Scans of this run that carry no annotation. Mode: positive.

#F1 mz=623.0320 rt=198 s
125.966, 4
289.930, 8
290.913, 5
331.944, 11
351.949, 8
373.956, 5
393.963, 23
413.969, 16
415.964, 15
455.982, 20
457.979, 7
475.990, 26
477.985, 35
540.003, 100
541.009, 9
558.015, 33
623.031, 95

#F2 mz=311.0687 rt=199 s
92.020, 19
108.017, 33
109.019, 2
125.032, 2
127.024, 3
141.029, 4
154.038, 10
155.046, 8
155.988, 42
156.054, 100
157.057, 6
173.037, 9
218.005, 11
230.063, 5
245.087, 15
311.068, 25

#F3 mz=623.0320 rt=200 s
155.989, 8
156.054, 8
218.005, 2
245.087, 3
311.069, 100
312.072, 13
313.068, 5
393.961, 4
415.966, 2
455.979, 3
475.989, 3
477.984, 6
540.003, 16
558.015, 5
623.031, 20

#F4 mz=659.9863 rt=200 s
300.074, 3
311.068, 17
312.072, 3
313.072, 3
333.053, 24
334.052, 3
335.055, 5
348.175, 2
349.025, 71
349.149, 2
349.192, 4
349.226, 4
350.028, 10
351.027, 9
351.161, 3
351.207, 3
352.025, 3
353.150, 4
355.035, 100
367.027, 13
368.029, 5
373.010, 2
385.044, 25
386.047, 4
513.065, 3

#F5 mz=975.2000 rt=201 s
333.049, 20
334.054, 5
335.050, 3
355.036, 100
356.035, 16
357.031, 3
423.278, 3
574.905, 2
687.096, 3

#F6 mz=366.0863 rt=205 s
194.065, 4
203.034, 7
337.190, 4
366.086, 100

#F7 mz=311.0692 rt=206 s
92.021, 14
107.058, 3
108.017, 31
125.033, 6
133.073, 3
154.040, 8
155.046, 6
155.988, 41
156.054, 100
156.987, 3
157.054, 9
173.037, 12
210.036, 4
218.008, 7
230.067, 5
238.070, 6
245.086, 16
246.092, 6
283.068, 3
311.069, 22

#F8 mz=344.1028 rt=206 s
168.060, 5
185.060, 10
186.072, 9
214.068, 13
242.060, 10
268.088, 4
270.062, 100
271.062, 10
288.073, 6
298.057, 42
316.070, 26
342.255, 4

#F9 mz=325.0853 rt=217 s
92.020, 37
108.017, 63
140.022, 6
141.026, 5
142.037, 67
155.988, 100
156.992, 12
170.070, 31
171.070, 6
203.988, 10
231.071, 7
268.959, 6
297.050, 21
325.083, 21

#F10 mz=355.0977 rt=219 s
108.018, 13
111.027, 8
155.987, 10
159.055, 6
167.006, 14
168.055, 21
171.036, 7
172.065, 8
174.083, 8
185.034, 6
186.045, 23
187.055, 17
200.064, 19
211.044, 8
212.052, 6
225.060, 7
229.055, 15
242.075, 14
243.072, 61
244.080, 31
245.087, 7
248.019, 8
257.089, 48
259.104, 100
260.104, 14
305.058, 89
306.062, 16
307.057, 7

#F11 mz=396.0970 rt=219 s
123.018, 6
169.042, 8
185.039, 6
204.012, 100
206.011, 33
220.008, 82
221.014, 10
222.005, 12
267.982, 18
269.977, 10
396.099, 22

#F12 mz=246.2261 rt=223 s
70.033, 2
88.044, 5
102.065, 3
105.047, 2
106.059, 5
143.061, 1
144.057, 1
184.186, 4
202.197, 6
228.215, 26
229.064, 2
246.226, 100

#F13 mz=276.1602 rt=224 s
84.050, 8
84.929, 4
105.041, 6
107.059, 4
108.017, 5
115.030, 5
117.042, 16
129.044, 7
153.047, 7
155.062, 16
156.061, 5
165.048, 5
178.056, 13
179.063, 13
191.065, 71
192.070, 11
193.083, 10
203.065, 15
204.075, 22
205.083, 37
215.067, 30
216.075, 32
218.091, 35
229.087, 7
231.104, 9
233.116, 100
274.263, 5
276.159, 14

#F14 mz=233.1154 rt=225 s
91.024, 41
103.026, 5
105.042, 26
115.027, 13
117.043, 30
128.036, 5
129.044, 13
141.045, 11
153.047, 6
155.063, 26
165.048, 4
178.056, 30
179.062, 9
190.057, 15
191.066, 78
192.072, 21
202.058, 12
203.066, 82
204.074, 62
205.082, 56
206.085, 6
215.068, 6
216.075, 9
217.083, 31
218.091, 100
219.094, 13
231.100, 6
233.116, 70

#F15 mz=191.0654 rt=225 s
115.028, 2
152.039, 1
165.048, 23
166.053, 2
178.057, 5
189.050, 43
191.066, 100

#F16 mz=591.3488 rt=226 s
105.042, 2
117.043, 3
233.116, 17
234.120, 3
278.176, 100
279.180, 22

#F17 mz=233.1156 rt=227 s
91.025, 45
103.026, 6
105.042, 30
115.028, 14
117.043, 30
118.046, 5
128.036, 6
129.044, 13
141.046, 10
153.047, 7
155.062, 28
178.057, 31
179.064, 11
189.049, 6
190.058, 14
191.065, 77
192.072, 22
202.060, 11
203.067, 87
204.074, 62
205.082, 53
206.087, 7
215.067, 8
216.074, 8
217.084, 40
218.091, 100
219.095, 14
233.116, 62

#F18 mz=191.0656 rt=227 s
115.028, 4
152.037, 3
158.073, 1
165.048, 35
166.053, 1
176.039, 2
178.056, 7
187.033, 2
188.041, 1
189.050, 60
191.066, 100

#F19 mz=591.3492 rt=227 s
105.042, 2
117.043, 2
233.115, 14
234.119, 4
278.176, 100
279.180, 19
280.184, 3

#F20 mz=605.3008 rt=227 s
117.044, 2
205.081, 2
233.116, 18
234.119, 3
278.177, 100
279.181, 19

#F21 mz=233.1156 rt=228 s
84.931, 5
91.025, 71
103.023, 5
105.041, 38
115.028, 18
117.043, 23
128.039, 11
129.043, 19
131.061, 6
141.046, 13
142.049, 6
155.064, 26
178.056, 27
179.064, 10
189.049, 9
190.058, 8
191.065, 63
192.072, 17
202.065, 6
203.067, 85
204.074, 66
205.082, 66
215.068, 9
216.075, 11
217.084, 40
218.090, 100
219.096, 14
233.116, 52

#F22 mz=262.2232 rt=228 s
88.044, 10
105.042, 6
118.063, 10
130.976, 5
161.971, 5
182.165, 6
214.199, 100
215.204, 6
262.222, 38

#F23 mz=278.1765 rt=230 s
84.050, 8
91.025, 51
103.026, 5
105.042, 63
106.046, 4
115.027, 12
117.043, 65
118.046, 6
129.044, 23
141.046, 12
155.062, 38
178.057, 30
179.064, 35
190.058, 5
191.066, 100
192.072, 22
193.080, 16
203.066, 28
204.074, 30
205.082, 53
206.085, 7
217.083, 11
218.091, 68
219.094, 10
231.099, 6
233.115, 84
234.119, 12
278.176, 40

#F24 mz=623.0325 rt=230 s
289.928, 4
331.942, 7
351.950, 7
353.944, 4
393.963, 15
413.969, 11
415.967, 11
455.982, 15
457.976, 4
475.990, 16
477.984, 26
540.003, 83
541.006, 7
558.015, 26
623.032, 100

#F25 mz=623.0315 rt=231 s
289.930, 5
290.914, 4
331.944, 9
351.948, 4
353.944, 4
393.963, 18
413.970, 10
415.967, 9
455.983, 14
457.978, 4
475.989, 17
477.985, 28
540.003, 84
541.006, 7
558.016, 31
623.031, 100

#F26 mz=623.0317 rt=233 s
125.966, 4
269.921, 5
289.928, 6
309.938, 4
331.944, 14
333.937, 4
351.948, 9
373.958, 5
393.962, 21
395.961, 6
413.971, 16
415.964, 12
455.982, 21
457.981, 5
475.988, 26
477.985, 36
540.003, 99
541.007, 9
558.013, 32
623.031, 100

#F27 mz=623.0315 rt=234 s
289.931, 6
331.943, 9
351.950, 6
393.962, 20
413.972, 10
415.965, 10
455.983, 17
457.977, 5
475.988, 22
477.985, 36
478.984, 4
540.003, 93
541.007, 10
558.014, 33
623.031, 100

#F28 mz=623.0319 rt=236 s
287.935, 5
289.929, 6
290.913, 4
331.943, 11
351.951, 8
393.963, 18
413.972, 12
415.963, 12
455.982, 15
457.979, 6
475.988, 17
477.984, 33
540.004, 83
541.007, 8
558.014, 27
623.031, 100

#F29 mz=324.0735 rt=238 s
81.038, 5
108.018, 5
168.057, 6
170.074, 12
212.987, 5
282.040, 6
284.012, 6
299.049, 20
324.073, 100

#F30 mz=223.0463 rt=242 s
73.015, 4
151.001, 7
169.014, 7
178.947, 2
178.980, 2
180.956, 2
189.006, 3
190.981, 68
191.981, 10
192.978, 6
196.957, 3
206.978, 2
207.014, 81
208.014, 13
208.993, 100
209.994, 11
210.989, 9

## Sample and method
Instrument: impact HD
Run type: pooled QC
Dataset: Mount Pisgah Mushrooms 2019 Samples
Tags: Mushrooms, Mount Pisgah
Accession: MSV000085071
